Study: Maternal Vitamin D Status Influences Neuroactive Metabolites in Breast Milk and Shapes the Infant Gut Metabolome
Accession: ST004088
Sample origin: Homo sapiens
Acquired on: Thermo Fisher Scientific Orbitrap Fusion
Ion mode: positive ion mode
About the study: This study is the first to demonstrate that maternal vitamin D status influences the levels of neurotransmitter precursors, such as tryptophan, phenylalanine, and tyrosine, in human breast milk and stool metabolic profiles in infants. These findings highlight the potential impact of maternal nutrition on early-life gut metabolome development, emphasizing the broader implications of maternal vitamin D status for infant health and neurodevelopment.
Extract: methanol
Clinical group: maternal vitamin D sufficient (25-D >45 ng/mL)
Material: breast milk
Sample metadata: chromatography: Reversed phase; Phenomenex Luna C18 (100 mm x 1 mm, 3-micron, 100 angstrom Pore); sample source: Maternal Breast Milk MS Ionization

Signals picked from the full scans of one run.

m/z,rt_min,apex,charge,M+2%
487.3236,24.58,1.9e4,-,-
274.1882,24.58,1.7e4,-,-
207.0175,24.60,5.6e4,-,-
308.6890,24.60,5.2e4,-,-
524.3732,24.60,3.9e4,-,-
438.3421,24.60,1.8e4,-,-
112.5197,24.60,1.4e4,-,-
329.2022,24.61,1.9e4,-,-
309.1863,24.63,2.7e4,-,-
273.1848,24.64,8.1e4,-,-
371.3981,24.64,1.6e4,-,-
371.3605,24.64,1.5e4,-,-
371.2873,24.66,2.2e4,-,-
443.2975,24.66,2.1e4,-,-
389.1114,24.66,1.4e4,-,-
494.3725,24.66,1.4e4,-,-
383.2036,24.67,2.4e4,-,-
361.2223,24.68,2.6e4,1,-
298.7051,24.68,1.3e4,-,-
399.2715,24.69,2.5e4,-,-
394.3161,24.69,1.3e4,-,-
369.3189,24.73,2.4e4,-,-
371.3525,24.73,1.9e4,-,-
434.3006,24.73,1.3e4,-,-
205.0859,24.75,7.5e4,-,-
301.1409,24.75,3.4e4,1,-
355.2457,24.75,2.3e4,-,-
371.2889,24.75,2.1e4,-,-
371.2861,24.76,2.0e4,-,-
371.2646,24.78,2.7e4,-,-
434.2999,24.78,1.5e4,-,-
382.1543,24.80,1.2e4,-,-
140.9957,24.81,1.5e4,-,-
346.1501,24.81,1.4e4,-,-
409.2711,24.82,8.3e4,-,-
327.2713,24.82,3.2e4,-,-
417.3766,24.82,2.7e4,-,-
181.9883,24.82,2.1e4,-,-
343.1507,24.82,1.8e4,-,-
470.4200,24.82,1.7e4,-,-
